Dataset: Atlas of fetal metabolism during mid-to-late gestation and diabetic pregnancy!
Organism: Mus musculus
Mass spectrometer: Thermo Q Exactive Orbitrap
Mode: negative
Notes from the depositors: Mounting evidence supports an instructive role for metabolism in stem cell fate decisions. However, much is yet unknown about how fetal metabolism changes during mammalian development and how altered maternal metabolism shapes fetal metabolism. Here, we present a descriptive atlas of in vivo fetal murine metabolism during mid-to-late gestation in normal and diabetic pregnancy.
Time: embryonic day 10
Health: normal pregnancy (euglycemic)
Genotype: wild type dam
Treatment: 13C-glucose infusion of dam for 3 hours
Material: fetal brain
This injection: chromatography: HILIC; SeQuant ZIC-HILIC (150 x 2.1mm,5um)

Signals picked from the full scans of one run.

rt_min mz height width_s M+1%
17.24 182.9961 4.6e4 62 -
17.24 566.7175 3.1e4 42 -
17.24 116.9669 2.6e4 17 -
17.24 517.7442 2.1e4 31 -
17.24 94.9687 2.1e4 49 -
17.24 95.0034 2.0e4 69 -
17.24 545.7392 1.8e4 42 -
17.24 748.6573 1.6e4 35 -
17.24 428.8052 1.5e4 21 -
17.24 764.6309 1.4e4 28 -
17.30 504.7551 6.2e4 45 -
17.30 72.9705 2.2e4 25 -
17.30 650.6995 1.8e4 21 -
17.30 125.9585 1.4e4 45 -
17.30 672.6819 1.3e4 14 -
17.36 538.7785 3.1e4 21 -
17.36 792.6190 1.9e4 18 -
17.36 776.6462 1.8e4 25 -
17.36 516.7970 1.6e4 18 -
17.36 594.7450 1.5e4 18 -
17.42 449.7890 2.4e4 14 -
17.42 94.9546 2.2e4 167 -
17.42 400.8673 2.0e4 18 -
17.42 118.0077 1.4e4 322 -
17.42 348.8728 1.0e4 70 -
17.48 364.8479 2.4e4 59 -
17.48 486.7851 1.6e4 38 -
17.53 437.7932 1.5e4 35 -
17.53 404.8402 1.5e4 35 -
17.53 502.7601 1.4e4 24 -
17.53 235.1207 1.1e4 109 -
17.59 420.8138 1.2e4 28 -
17.59 598.6640 9.5e3 14 -
17.59 281.2481 8.6e3 120 -
17.65 376.7706 2.2e4 52 -
17.71 298.8760 3.2e4 63 -
17.71 380.8220 2.5e4 35 -
17.71 536.7298 2.5e4 18 -
17.71 340.8294 2.1e4 28 -
17.71 512.6841 1.6e4 14 -
17.71 430.7387 1.5e4 42 -
17.71 498.7361 1.3e4 24 -
17.71 522.7529 1.3e4 18 -
17.71 158.9362 1.2e4 35 -
17.71 396.7952 1.2e4 21 -
17.76 182.9358 9.1e4 91 -
17.76 232.9045 4.4e4 31 -
17.76 314.8506 2.2e4 21 -
17.76 94.9691 2.1e4 42 -
17.76 117.9534 1.4e4 24 -
17.76 370.8043 1.4e4 21 -
17.76 400.8147 1.3e4 21 -
17.76 466.7884 1.3e4 45 -
17.76 161.9435 1.2e4 35 -
17.76 392.7738 1.2e4 21 -
17.76 94.9761 9.9e3 46 -
17.76 365.9659 9.9e3 28 -
17.76 270.8482 9.4e3 14 -
17.82 336.8080 2.0e4 28 -
17.82 324.8555 1.8e4 66 -
17.82 482.7617 1.6e4 42 -
17.82 266.8924 1.6e4 24 -
17.82 496.7560 1.1e4 17 -
17.82 354.8302 1.1e4 28 -
17.88 254.8623 4.7e4 35 -
17.88 182.9392 3.8e4 32 -
17.88 376.7994 2.5e4 35 -
17.88 294.8510 1.6e4 28 -
17.88 442.7696 1.5e4 24 -
17.88 222.0201 1.3e4 67 -
17.88 190.8909 1.2e4 21 -
17.88 256.8954 1.1e4 17 -
17.88 332.8650 9.8e3 17 -
17.88 454.7884 9.8e3 28 -
17.88 387.9481 7.8e3 14 -
17.94 172.9160 8.5e4 84 -
17.94 278.8769 2.8e4 38 -
17.94 320.8337 2.7e4 28 -
17.94 360.8250 2.6e4 42 -
17.94 282.9026 2.5e4 91 -
17.94 426.7948 1.9e4 38 -
17.94 338.8442 1.4e4 35 -
17.94 256.8627 1.3e4 31 -
17.94 480.7807 1.2e4 35 -
17.94 192.9149 1.2e4 39 -
17.94 458.8011 1.2e4 28 -
17.94 492.7898 1.0e4 21 -
17.94 474.7760 9.7e3 21 -
17.94 343.9583 9.0e3 17 -
17.94 464.8076 8.8e3 28 -
17.94 205.9160 8.8e3 35 -
18.00 270.8928 5.6e4 35 -
18.00 210.9253 5.5e4 35 -
18.00 156.9383 5.2e4 84 13
18.00 266.0101 2.9e4 87 -
18.00 222.9100 2.8e4 21 -
18.00 103.9976 2.0e4 339 -
18.00 250.9183 1.9e4 42 -
18.00 240.9212 1.3e4 32 -
18.00 101.9795 1.1e4 56 -
18.00 196.9311 1.1e4 32 -
18.00 386.8257 1.0e4 24 -
18.00 308.8820 9.8e3 53 -
18.00 393.9559 9.5e3 43 -
18.00 150.9459 9.4e3 28 -
18.06 238.8884 6.6e4 53 -
18.06 344.8513 2.9e4 60 -
18.06 322.8707 1.6e4 43 -
18.06 352.8406 1.5e4 56 -
18.06 146.9648 1.5e4 64 -
18.06 410.8219 1.4e4 56 -
18.06 174.9171 1.3e4 60 -
18.06 310.8852 1.3e4 39 -
18.06 292.8745 1.3e4 39 -
18.06 358.8466 1.2e4 43 -
18.06 408.8072 1.1e4 14 -
18.06 240.8893 1.1e4 64 -
18.06 264.9010 9.5e3 39 -
18.06 280.8819 8.7e3 43 -
18.06 438.8142 8.4e3 21 -
18.06 224.9081 8.2e3 14 -
18.06 272.8903 8.1e3 17 -
18.06 306.0026 8.1e3 35 -
18.12 74.0234 2.5e4 373 -
18.12 330.8592 2.4e4 46 -
18.12 304.8600 2.3e4 56 -
18.12 392.8338 1.9e4 60 -
18.12 178.9023 1.8e4 173 -
18.12 327.9844 1.3e4 49 -
18.12 276.8962 1.2e4 35 -
18.12 442.8292 1.1e4 71 -
18.12 114.9328 8.0e3 36 -
18.12 186.9644 7.9e3 42 -
18.17 288.8946 3.1e4 298 -
18.17 370.8519 3.0e4 43 -
18.17 184.9893 2.5e4 36 -
18.17 454.8355 1.1e4 89 -
18.17 394.8481 1.0e4 92 -
18.17 287.9922 1.0e4 39 -
18.17 476.8157 9.7e3 28 -
18.17 430.8181 9.5e3 113 -
18.23 183.0274 5.7e4 14 -
18.23 95.0038 1.4e4 39 -
18.23 264.9079 8.1e3 88 -
18.30 185.0283 2.3e4 39 -
18.30 536.7818 9.9e3 89 -
18.30 166.0767 9.5e3 56 -
18.30 96.9869 8.0e3 96 -
18.35 183.0305 7.0e4 28 -
18.35 200.9565 6.4e4 280 -
18.35 328.8782 3.0e4 215 -
18.35 334.8941 2.0e4 194 -
18.35 94.9695 1.8e4 25 -
18.35 342.8722 1.7e4 156 -
18.35 318.8571 8.6e3 46 -
18.35 166.0297 8.5e3 46 -
18.41 228.9314 1.2e5 163 -
18.41 166.9562 7.6e4 311 -
18.41 294.9030 4.0e4 163 -
18.41 234.9442 3.2e4 280 -
18.41 165.9964 9.1e3 95 -
18.41 400.8658 7.7e3 74 -
18.47 158.9428 2.2e4 235 -
18.47 94.9547 1.7e4 63 -
18.47 312.9136 1.1e4 64 -
18.47 272.9218 1.1e4 95 -
18.47 346.8763 1.0e4 270 -
18.47 123.9451 9.0e3 14 -
18.47 426.8535 9.0e3 173 -
18.59 162.9591 4.2e4 159 -
18.59 288.8863 1.8e4 225 -
18.59 300.9162 1.2e4 246 -
18.59 182.9433 1.1e4 46 -
18.59 248.9270 1.0e4 280 -
18.59 247.9302 8.5e3 221 -
18.65 336.8674 3.8e4 307 -
18.65 154.9460 3.3e4 92 -
18.65 312.9015 2.0e4 225 -
18.65 224.9472 1.1e4 280 -
18.65 460.8422 1.0e4 253 -
18.65 415.8434 7.8e3 124 -
18.70 260.9232 1.7e4 235 -
18.70 224.9149 1.4e4 208 -
18.76 294.9111 4.2e4 280 -
18.76 266.9289 2.3e4 274 -
18.76 155.0702 8.3e3 42 -
18.76 156.9476 8.1e3 81 -
18.82 183.0276 7.2e4 60 -
18.82 165.9422 1.5e4 287 -
18.82 420.8491 9.1e3 152 -
18.89 320.8899 1.7e4 145 -
18.89 297.1524 1.0e4 253 -
18.89 227.9152 9.0e3 74 -
18.94 376.8599 3.6e4 293 -
18.94 320.8645 9.8e3 32 -
19.00 333.8955 9.4e3 148 -
19.06 355.8774 1.2e4 287 -
19.06 287.8796 1.1e4 148 -
19.06 378.8569 8.5e3 63 -
19.12 192.9186 1.3e4 273 -
